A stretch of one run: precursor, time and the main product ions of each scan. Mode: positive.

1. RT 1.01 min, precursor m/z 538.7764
127.0872 75
128.0900 12
155.0807 100
214.0564 11
227.1007 11
244.1289 26
245.1290 16
252.1312 24
323.1720 20
355.6878 12
371.6737 11
397.7275 12
461.7422 13
461.8464 12
462.2431 23
468.2050 20
480.1599 12
510.2693 13

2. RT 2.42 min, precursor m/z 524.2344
87.1001 12
95.0085 13
126.8623 12
136.0757 100
137.0743 13
207.1073 14
231.0675 30
233.0883 15
244.1012 15
249.1593 36
277.1473 25
297.1053 15
307.0940 16
318.0486 13
319.0953 12
363.6577 14
411.1578 15
504.0199 14

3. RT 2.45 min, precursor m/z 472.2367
86.1004 12
110.0718 10
157.1061 10
168.0727 11
185.1256 10
186.0815 11
215.1382 15
226.1232 12
255.1752 12
260.1724 11
271.1854 14
363.1396 17
380.2067 11
411.2402 15
412.2008 17
416.1897 11
439.2406 100
440.2505 18

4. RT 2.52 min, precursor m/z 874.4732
138.0615 15
252.1389 13
256.0778 19
283.1287 13
366.1334 14
447.2373 15
507.6768 14
526.2940 13
583.2781 17
603.3923 19
623.3759 13
628.6780 17
673.1462 13
720.4135 15
756.1581 17
766.8113 17
826.1471 15
874.4791 100

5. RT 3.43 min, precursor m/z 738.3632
114.0574 17
115.0937 18
129.1030 52
166.0849 17
183.1493 23
209.0942 20
211.1427 30
226.1157 33
235.1255 17
258.1393 22
293.1643 17
295.1337 17
310.2144 21
439.1899 17
474.2173 26
496.1978 18
627.2391 18
738.3596 100

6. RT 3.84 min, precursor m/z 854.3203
127.0929 10
229.1544 100
230.1533 12
244.0978 9
328.2238 10
340.1042 8
358.1135 16
424.7086 10
624.7860 9
673.3007 9
688.2750 9
802.2947 10
802.8198 12
804.9095 11
851.2899 14
851.3685 9
851.8040 26
852.4655 12

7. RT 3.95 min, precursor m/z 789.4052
86.0976 8
223.1114 8
226.9194 8
229.1536 100
230.1602 9
231.1718 9
245.0745 9
246.9140 9
252.1677 8
309.6776 11
350.1945 9
358.1009 8
360.1045 8
554.2805 8
559.2296 12
583.2325 9
769.3358 8
787.8569 9

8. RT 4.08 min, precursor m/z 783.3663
101.0723 23
129.1020 19
136.0741 25
183.1495 70
211.1461 24
212.1438 21
215.1369 20
258.1085 18
318.1785 21
339.1997 18
369.1406 100
415.2324 67
416.2391 37
466.1924 47
467.2044 24
551.2725 21
552.2795 19
579.2751 17

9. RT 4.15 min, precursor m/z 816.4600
120.0845 11
279.1302 16
300.1900 12
327.1817 11
344.1268 11
347.1759 12
428.2579 15
490.2439 11
518.2889 11
596.3157 11
614.3184 20
615.3390 16
674.1212 13
676.3011 11
698.0256 11
727.4136 24
814.3672 11
816.4637 100

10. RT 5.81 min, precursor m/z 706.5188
136.0777 14
153.0990 12
184.0717 100
185.0757 15
191.1019 14
288.2595 12
288.2874 50
289.2869 17
299.6874 12
310.2694 35
311.2724 18
379.1109 13
411.8049 12
419.2391 66
419.2978 15
420.2434 21
527.9599 12
584.3109 12

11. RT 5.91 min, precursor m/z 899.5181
86.0994 14
134.8894 10
143.1150 12
183.1673 10
185.1284 10
209.0745 11
229.1536 100
230.1649 12
359.2586 10
437.2033 19
438.1880 10
442.2489 12
458.2692 10
569.3011 12
582.7844 10
791.5939 11
793.9167 10
803.4111 11

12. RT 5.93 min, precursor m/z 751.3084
84.0422 13
84.0768 13
117.0641 15
120.0794 13
136.0774 25
184.1128 15
186.1225 14
215.1330 15
226.1264 14
334.7769 13
337.1004 20
338.1004 13
339.1559 15
374.7309 15
381.2432 14
437.1927 100
439.2066 28
619.0115 13

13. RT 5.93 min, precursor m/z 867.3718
126.0509 12
137.0800 13
155.0771 16
186.1225 15
187.1354 13
242.1485 12
401.2336 16
437.1934 43
453.1642 100
453.2656 19
454.1664 36
455.1637 16
469.2714 12
506.2182 15
609.0413 13
673.3893 12
673.9260 12
675.9194 17

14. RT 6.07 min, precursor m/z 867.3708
110.0738 1
213.1674 2
247.9958 2
342.3887 2
344.1456 2
348.1808 1
356.1904 2
397.2520 2
425.5042 2
437.1952 5
439.2079 2
448.5334 1
453.1669 100
454.1702 30
454.9955 2
455.0914 2
455.1692 11
456.1644 6

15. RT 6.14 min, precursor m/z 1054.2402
130.0482 11
159.0883 11
175.0822 11
226.9612 11
261.1258 9
318.6765 11
337.2730 11
354.9198 9
355.2120 9
358.1706 100
437.1944 22
456.1566 11
471.2486 29
495.1513 10
720.9695 9
770.8801 9
836.2695 9
885.9899 10

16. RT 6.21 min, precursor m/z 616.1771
187.1408 11
232.9843 10
337.2794 15
339.2729 10
343.9023 11
371.1911 11
397.4502 13
406.4814 11
438.1958 15
461.6500 11
546.9471 12
553.2870 13
557.1722 39
558.1638 29
558.3734 11
576.1230 10
614.1895 10
616.1757 100

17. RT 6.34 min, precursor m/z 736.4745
117.0684 5
133.0143 5
184.0745 14
199.1800 5
202.0774 5
211.1204 5
212.0950 5
217.1184 5
239.2341 5
249.1933 5
294.7664 5
303.1199 8
337.2184 5
437.1931 100
438.1971 35
439.1924 9
625.3388 5
675.6923 5

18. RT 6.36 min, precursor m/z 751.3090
151.8193 3
169.1287 3
248.0650 3
281.1158 3
289.2464 3
337.1021 40
338.1073 13
338.2996 15
339.3045 6
378.1330 6
408.3879 4
420.7286 3
437.1932 100
437.3051 3
438.1953 24
439.1959 4
605.5639 3
606.5374 5

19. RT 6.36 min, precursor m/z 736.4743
184.0720 34
186.1307 6
190.1691 9
195.1467 6
198.1378 7
277.1601 6
298.1963 6
303.1190 6
322.2726 8
323.2658 6
349.1649 6
362.9004 6
437.1942 100
438.1949 26
439.1964 10
462.9756 6
472.2393 7
547.0500 8

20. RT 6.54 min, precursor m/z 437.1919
115.0340 11
137.0568 12
159.0735 11
164.9229 10
177.0262 10
189.0357 11
203.1045 9
260.0540 10
269.0261 10
280.0467 13
282.1364 12
294.1761 13
303.1181 58
319.2943 11
405.1626 11
406.2091 9
413.3641 9
437.1899 100

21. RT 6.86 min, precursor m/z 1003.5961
245.1741 10
339.2924 9
340.2860 8
351.1996 8
463.2108 8
464.3024 9
480.3059 31
485.2652 10
502.2746 9
522.3527 100
523.3627 53
524.2708 22
524.3623 10
525.2690 19
544.3353 28
545.3416 24
568.2732 13
569.2679 12

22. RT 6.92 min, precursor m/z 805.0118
104.1050 47
197.1624 11
204.0776 11
293.2156 14
427.2698 14
460.2719 13
505.2262 16
522.3507 12
523.3635 11
532.3413 12
544.2846 13
544.3312 100
545.3493 21
573.1118 13
602.2758 11
603.3104 13
760.5884 14
802.6851 14

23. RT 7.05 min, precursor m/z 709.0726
110.0718 9
118.0211 10
179.1087 12
184.0719 58
186.0747 12
203.1584 11
240.1266 9
337.1053 10
365.1333 100
366.1411 28
367.1379 12
381.1075 11
382.2691 11
483.9883 10
495.3418 11
618.1713 12
669.2486 12
705.5657 10

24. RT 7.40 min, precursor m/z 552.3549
121.9184 10
124.9952 13
155.0109 13
174.0316 10
179.1751 10
184.0735 100
209.1780 11
248.1273 11
274.0115 12
275.2766 11
289.2952 10
319.1841 13
341.2017 11
367.3157 34
380.3237 10
462.2311 11
532.3729 10
552.3613 23

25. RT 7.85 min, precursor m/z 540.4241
87.0834 15
109.0355 13
123.8443 12
155.1053 13
156.1110 13
165.0632 12
169.0857 24
184.0830 12
197.0811 18
215.0930 12
270.2796 100
270.3284 13
271.2812 14
281.1820 12
298.1855 12
497.2986 14
498.2966 14
540.4196 67

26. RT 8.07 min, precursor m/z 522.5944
98.9809 9
119.9991 13
167.9907 11
168.0371 10
176.0625 10
177.1589 10
184.0683 11
211.0111 9
222.8832 11
228.2063 13
297.1574 11
304.2691 10
312.1879 9
319.0464 13
432.8647 10
453.0127 13
463.2200 14
522.5950 100

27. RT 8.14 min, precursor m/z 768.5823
124.9987 7
135.0049 5
135.1227 4
146.9800 7
149.1295 4
184.0724 100
184.1236 4
185.0747 9
455.9062 4
561.5200 5
583.4849 5
589.5466 4
631.5710 5
707.4965 12
708.5141 8
709.5092 12
710.5146 4
766.5623 7

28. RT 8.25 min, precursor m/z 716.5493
99.0836 7
99.9264 8
133.0865 12
152.0668 10
183.1028 8
184.0735 100
185.0788 7
205.1182 10
258.1278 7
267.1156 8
269.1566 10
271.1137 11
314.0835 7
332.8266 7
338.1189 10
383.0348 8
392.0119 7
575.5089 11

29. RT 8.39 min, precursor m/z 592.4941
128.0452 11
185.0852 11
193.1550 13
209.0861 15
261.0937 12
265.0985 13
277.1699 12
279.1891 11
280.1865 14
298.3070 31
299.3067 20
321.2032 14
349.2055 11
514.7792 14
537.3292 11
589.4196 20
590.4351 11
592.4930 100

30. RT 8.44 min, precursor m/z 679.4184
104.0031 5
135.0118 6
163.0518 6
172.0338 5
184.0723 10
192.9588 5
301.1728 6
319.7775 5
323.1794 9
324.1871 8
349.2103 6
353.2624 7
415.1523 7
472.2345 7
473.2431 7
564.3506 5
677.3987 11
679.4154 100

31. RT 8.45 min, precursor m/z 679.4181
106.0669 3
136.0046 3
153.0883 4
184.0727 3
270.1457 4
272.2901 3
311.2538 4
434.1702 5
462.9283 4
491.2488 4
495.4214 4
517.3715 4
529.3045 3
536.5323 3
545.3169 5
644.1248 3
677.8592 5
679.4172 100

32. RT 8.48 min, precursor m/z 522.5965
83.0502 10
123.0494 11
124.9354 10
155.0104 10
160.0403 9
168.0383 9
184.0725 9
270.3170 9
282.9989 9
293.1034 11
298.3146 15
323.3535 9
348.3610 25
366.3607 9
367.3791 10
384.1915 9
519.2501 9
522.5960 100

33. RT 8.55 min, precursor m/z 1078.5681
119.0863 25
120.0904 7
133.0635 7
237.1594 11
263.1263 12
264.1286 7
279.1262 8
307.1216 20
397.2002 18
411.1745 10
458.2101 7
531.2737 100
532.2760 34
533.2850 10
546.3904 8
548.3149 7
553.2581 18
766.5872 12

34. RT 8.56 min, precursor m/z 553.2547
80.9458 4
83.0483 5
89.0572 4
109.0999 4
120.0888 7
124.9374 4
133.1014 4
134.9979 4
145.0431 4
158.9530 4
199.1098 4
264.1345 5
270.2796 6
297.1911 4
419.1910 8
420.1788 4
550.6249 5
553.2546 100

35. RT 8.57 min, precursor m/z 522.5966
135.0049 10
144.8707 9
151.0105 15
167.0409 11
227.1889 12
256.1258 9
337.2365 9
348.3625 11
366.3677 17
377.2480 8
379.2744 9
394.3177 8
420.2513 9
457.1932 10
491.3323 10
506.5448 9
513.8459 16
522.5914 100

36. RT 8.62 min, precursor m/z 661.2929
131.0950 4
133.0821 4
184.0672 4
184.0969 4
200.8586 4
298.2994 4
337.1055 3
392.1578 3
414.2704 3
470.1293 4
481.2285 4
489.0882 4
549.1353 3
599.7222 4
640.3147 3
650.0924 3
659.2886 100
661.2883 12

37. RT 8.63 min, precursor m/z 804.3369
104.1046 13
105.0682 12
146.9809 17
151.0097 13
165.1138 32
167.0397 18
168.0380 18
169.0357 12
184.0726 100
274.0942 12
337.1967 11
391.1861 11
522.2668 11
549.2471 11
659.2956 37
660.2929 50
666.4675 11
801.6486 15

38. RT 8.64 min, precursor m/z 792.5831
107.0333 6
183.1429 6
184.0724 100
185.0724 23
267.2875 7
279.2719 5
542.4748 6
589.5629 6
603.5133 12
605.5515 12
623.1429 5
651.5214 6
725.4544 5
731.4767 10
733.5134 9
735.5300 10
737.5527 8
792.5870 7

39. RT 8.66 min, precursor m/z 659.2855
132.9867 13
181.0292 12
186.1061 11
220.9370 15
233.0146 10
257.0587 10
264.2671 11
345.2380 10
362.7829 10
379.1924 13
423.2150 13
469.2669 11
519.3580 14
573.4112 11
578.5447 16
583.2759 12
655.6075 10
659.2859 100

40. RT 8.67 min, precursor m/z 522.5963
85.1006 14
136.0717 8
139.1100 10
162.0502 7
184.0723 6
191.0718 9
199.0032 7
251.1205 8
254.0556 7
254.2806 7
261.9809 9
268.2668 10
270.3170 14
297.1395 6
348.3614 11
505.3417 7
514.3324 8
522.5948 100

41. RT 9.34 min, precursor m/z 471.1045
48.0724 11
111.1192 11
116.0536 56
127.0752 12
172.1138 100
174.1131 12
184.8862 15
191.0335 10
209.0689 10
210.0733 10
221.1471 10
283.1525 11
286.0345 20
326.2863 10
327.2989 12
338.2304 12
366.8037 12
469.3063 12

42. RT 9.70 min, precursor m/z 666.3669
182.1035 10
215.1422 14
223.0517 16
241.0600 10
271.2067 14
279.1129 17
297.1296 11
335.1750 35
346.7841 10
453.1168 16
509.1829 34
515.7767 10
565.2419 32
566.2437 16
621.3101 100
622.3168 38
623.3062 10
663.3834 13

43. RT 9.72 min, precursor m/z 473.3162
147.0153 6
172.0834 7
173.0313 18
195.1549 6
249.0665 41
250.0721 6
251.1868 6
305.1301 77
305.1715 7
306.1304 17
328.2942 5
331.1458 6
361.1910 100
362.1946 17
417.2509 13
456.8235 6
471.3344 7
473.3199 8

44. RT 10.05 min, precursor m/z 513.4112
107.0870 9
144.1015 9
166.0790 9
168.0369 7
176.0834 6
184.8910 10
208.8880 8
216.9253 7
244.9035 6
256.1611 7
269.2447 9
270.2839 6
275.1285 6
280.1201 7
298.3028 12
441.2132 7
511.5591 11
513.4096 100

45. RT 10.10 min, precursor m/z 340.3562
88.0741 19
95.9019 17
107.0828 12
123.0824 12
149.0907 11
172.1147 15
176.0753 13
200.0788 14
212.1065 12
216.9193 12
239.0834 16
261.1548 12
287.1606 19
294.1455 12
296.1468 16
298.1515 14
338.3290 20
340.3581 100

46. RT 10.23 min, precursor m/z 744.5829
99.1191 8
117.1005 8
146.9809 9
163.1760 9
164.0049 9
184.0236 12
184.0727 100
185.0774 11
226.9460 9
281.1186 8
337.2690 9
352.8140 8
357.8654 8
561.2185 8
684.4899 8
701.1987 29
702.2164 12
703.2191 9

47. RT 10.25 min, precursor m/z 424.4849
107.9649 13
121.0571 17
133.0829 16
135.0023 16
162.9983 13
165.1142 17
171.1352 14
175.1451 18
176.0602 13
198.8600 13
242.8601 13
251.0837 28
252.0851 12
309.1552 14
337.1849 13
422.2823 23
422.3410 14
424.4890 100

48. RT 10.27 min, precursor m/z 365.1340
69.8805 38
90.9791 49
104.0071 71
109.1185 50
157.1061 64
158.9629 100
162.0582 43
173.0835 33
190.0948 60
195.0909 40
219.1441 50
229.1044 47
255.1340 68
277.1497 54
322.1850 49
335.1805 40
342.3555 44
362.2033 33

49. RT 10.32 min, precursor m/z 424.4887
87.9764 8
137.0687 10
159.0185 11
162.0517 11
184.8997 11
210.1543 10
217.9603 9
242.2882 10
251.0771 9
293.9790 10
304.1512 11
353.1962 9
359.1464 11
366.3514 12
380.1928 10
386.1739 12
411.2135 12
424.4827 100

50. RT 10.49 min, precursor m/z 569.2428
104.0134 11
109.1001 24
162.0586 11
164.9210 100
168.0345 11
189.0087 12
193.0448 11
216.9244 13
217.0661 12
227.1983 11
241.0212 11
327.0749 14
330.2030 11
332.9396 15
370.3383 11
371.1766 11
383.3117 17
397.2332 12

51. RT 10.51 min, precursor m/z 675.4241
102.0279 15
120.0881 28
121.0924 18
142.9391 29
259.1701 17
283.2463 16
284.8142 14
302.0085 17
314.8557 14
340.8570 16
379.9559 14
468.3120 16
475.3071 16
482.2101 15
557.1487 15
657.4982 18
673.5232 16
675.4254 100

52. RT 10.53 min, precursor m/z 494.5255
90.9770 10
96.9245 11
102.0918 11
116.1065 14
162.0528 12
176.0661 12
242.2495 11
255.0573 10
255.1272 9
256.3129 9
259.2845 10
270.2807 12
331.1884 11
341.0871 10
361.1819 11
370.9375 10
470.4596 13
494.5247 100

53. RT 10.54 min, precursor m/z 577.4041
117.0896 14
142.9370 32
155.1114 16
158.9601 13
164.9180 100
177.0522 17
188.0961 13
298.3223 15
299.0026 14
327.2101 16
404.9070 15
405.2905 13
445.3469 15
455.0989 14
468.3811 13
511.2771 16
575.3841 19
577.4016 29

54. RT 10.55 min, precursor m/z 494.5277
102.0919 10
115.1020 9
162.0201 11
184.8902 14
226.9578 11
233.0689 9
238.1065 9
242.2435 10
254.2866 9
255.9218 8
257.2688 9
267.1963 9
270.2773 12
277.1098 9
311.2812 9
347.1610 9
363.1660 14
494.5261 100

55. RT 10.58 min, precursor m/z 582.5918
164.9200 28
173.9846 20
191.0089 16
278.0577 18
281.2969 18
282.2777 71
282.3437 17
283.2808 17
299.3042 100
313.3231 16
315.1661 16
320.8665 24
328.2044 17
389.0225 17
456.2632 19
529.4739 19
537.5384 25
539.5575 18

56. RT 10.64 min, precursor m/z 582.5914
152.0625 15
162.0514 13
164.9269 11
175.0383 14
209.1186 12
231.9458 14
239.9767 11
262.0415 12
281.2949 24
282.2827 100
286.1656 13
299.3062 25
302.8152 11
417.2267 11
522.6276 12
523.5916 17
537.5397 20
538.5382 14

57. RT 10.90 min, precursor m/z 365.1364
85.1082 57
105.0317 56
132.0786 64
159.1214 79
160.0355 100
183.1839 57
184.8910 58
195.0999 79
198.0263 58
209.0263 79
215.0646 62
226.9529 56
251.0539 69
255.1349 72
269.0008 60
281.1830 68
292.1653 64
293.1685 71

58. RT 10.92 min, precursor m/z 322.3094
79.9478 9
97.0551 13
110.0604 9
124.0775 14
125.0959 7
145.0750 10
166.1182 9
167.1267 8
171.0402 9
184.8915 10
223.1957 11
279.1407 8
279.1939 7
290.7848 11
320.1596 8
320.1848 18
320.2844 8
322.3116 100

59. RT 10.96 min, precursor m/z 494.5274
87.9742 9
109.0997 9
134.9977 9
162.0553 9
162.9906 8
184.8874 13
242.2434 10
252.2650 8
256.2669 10
257.2678 12
258.2744 8
270.2769 10
270.3380 10
297.3345 8
312.3312 8
344.0419 8
357.1511 8
494.5274 100

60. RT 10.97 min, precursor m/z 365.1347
90.9752 76
104.0090 87
138.0498 80
162.0466 80
176.9651 100
198.9749 56
210.0498 86
212.0396 59
212.1177 83
215.1307 97
226.9638 71
235.1647 66
236.8688 83
290.7793 73
293.1843 94
322.2132 66
343.7691 79
363.2518 66

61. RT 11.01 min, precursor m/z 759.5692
86.0947 8
124.0900 8
134.0226 9
145.1004 8
158.9629 16
184.0738 100
206.9013 9
218.9265 9
237.8951 8
242.9316 9
252.8877 9
265.1565 10
276.0653 9
465.8452 9
697.4562 14
755.4699 8
755.5410 11
756.5342 11

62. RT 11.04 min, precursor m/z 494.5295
104.0112 11
147.0129 11
148.0004 10
172.0495 12
177.1144 12
184.8900 11
190.0155 10
206.8872 10
210.0934 12
211.0655 10
233.0299 12
237.1355 12
250.9789 10
252.8689 14
325.0390 10
361.1754 13
437.3589 10
494.5281 100

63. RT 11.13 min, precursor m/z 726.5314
97.0990 14
108.9920 17
119.0844 100
128.0429 16
132.9914 16
135.0788 16
234.9884 16
240.2375 15
287.1640 16
288.0170 15
290.9528 19
322.8136 15
352.9005 17
358.9762 17
383.0504 15
404.0126 15
541.9426 15
621.9135 15

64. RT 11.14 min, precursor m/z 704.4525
124.0901 23
143.0795 21
147.0347 21
164.9153 38
184.0720 100
216.9193 21
218.9141 21
254.8203 22
264.2588 35
297.2734 21
305.7684 22
340.3029 21
364.8911 21
456.6920 21
667.2372 50
669.2003 21
685.2558 48
704.4521 89

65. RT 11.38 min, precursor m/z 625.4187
114.1378 14
124.0854 13
162.0465 12
162.9957 11
184.8831 12
217.0769 15
233.0264 12
336.9037 13
424.0777 14
439.2017 62
440.2129 18
495.2684 100
496.2642 56
551.3188 68
552.3279 18
558.4800 17
607.3876 45
608.3826 28

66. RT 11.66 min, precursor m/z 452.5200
63.9231 11
89.9943 12
90.9738 14
97.0817 12
104.0136 13
129.1344 12
133.9818 14
134.0209 12
147.0737 16
152.0967 13
158.9636 23
168.0399 12
176.0575 12
216.9249 25
331.1217 13
337.1721 15
366.3292 12
452.5208 100

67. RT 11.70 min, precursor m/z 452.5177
51.9749 9
134.0369 8
135.0053 10
140.9005 8
141.1342 9
151.0075 11
160.0330 10
183.0683 9
195.9700 9
216.9270 8
218.9978 8
226.9469 9
235.9591 10
244.2573 12
256.2983 10
290.3096 8
333.2048 8
452.5197 100

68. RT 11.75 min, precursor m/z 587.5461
85.1043 13
90.9791 17
111.1128 15
133.1037 12
147.0129 14
158.9701 20
186.1278 15
214.1379 12
226.9506 13
264.2653 12
295.2032 15
305.0942 14
313.1750 16
325.2145 12
349.9933 12
461.1974 14
461.3981 13
587.5449 100

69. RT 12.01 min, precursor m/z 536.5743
88.0767 5
123.1239 4
168.0130 5
169.9900 5
184.8853 5
222.9384 5
254.2834 4
281.2976 8
282.2773 8
284.2935 4
285.2913 5
295.8928 7
340.3457 7
373.0077 5
516.5517 5
520.5868 5
535.0627 5
536.5734 100

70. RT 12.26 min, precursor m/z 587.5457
80.9493 9
132.9822 9
158.9622 10
178.8081 9
189.0520 12
190.0209 10
206.8893 11
213.9809 9
216.9216 23
226.9593 10
250.9568 12
282.2799 9
284.8106 10
304.2580 9
341.0695 10
366.1870 9
585.5180 14
587.5467 100

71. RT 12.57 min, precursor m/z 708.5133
177.1195 13
216.9192 12
226.9510 15
439.1988 15
440.2047 14
495.2638 62
496.2708 20
551.3271 92
552.3349 23
553.3388 11
569.4885 11
607.3942 100
607.4700 13
608.3984 57
609.3923 15
663.4556 86
664.4574 32
666.4510 13

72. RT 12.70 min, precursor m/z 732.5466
110.9657 11
162.9902 13
175.9190 16
184.0742 100
206.8949 11
249.9239 11
264.1724 11
298.9711 12
339.0666 11
394.8649 13
427.3416 14
468.7313 11
543.0375 12
551.3221 19
551.5620 11
687.4382 27
688.4440 15
689.4282 20

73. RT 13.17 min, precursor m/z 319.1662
181.0641 12
199.0623 12
199.0875 14
203.1726 13
205.0755 13
208.0956 15
212.1078 16
213.1107 39
218.1625 12
223.0847 15
236.1091 20
237.1089 39
238.1039 18
261.1356 14
262.1098 12
303.1323 20
312.3350 16
319.1645 100

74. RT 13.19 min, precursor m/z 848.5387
146.9836 29
164.9869 9
184.0758 35
226.9491 17
294.9407 9
422.9335 9
597.4887 9
598.4873 13
599.4977 11
721.4816 27
721.5844 12
723.4906 14
780.5488 100
781.5598 36
782.5732 24
782.6482 12
788.5591 9
848.5422 9

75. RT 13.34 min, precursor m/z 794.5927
129.1023 10
162.9501 9
184.0732 100
185.0733 13
250.1888 9
358.2529 9
375.9629 9
468.2685 9
499.0778 9
502.3429 8
527.3298 8
585.5129 10
605.5625 12
606.5491 11
704.5695 8
735.7494 11
737.4597 9
770.4765 9

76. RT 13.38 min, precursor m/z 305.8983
100.9565 14
143.8629 16
165.1092 14
172.8625 18
180.8922 23
190.8714 28
199.8939 24
201.8859 12
208.8797 33
213.8777 17
215.9021 33
218.8744 18
225.8964 20
226.8938 100
236.8694 12
240.8860 13
244.8941 12
254.8963 15

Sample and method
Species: Homo sapiens
Instrument: maXis
Study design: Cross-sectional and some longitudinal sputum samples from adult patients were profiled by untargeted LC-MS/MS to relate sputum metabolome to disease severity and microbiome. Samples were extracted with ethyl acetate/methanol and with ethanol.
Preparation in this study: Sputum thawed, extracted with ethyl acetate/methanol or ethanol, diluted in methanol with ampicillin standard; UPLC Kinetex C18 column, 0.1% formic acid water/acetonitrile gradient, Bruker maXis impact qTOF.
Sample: method: C18 reversed-phase, positive ESI, maXis qTOF; material: sputum
Dataset: Cross Sectional CF Sputum Samples
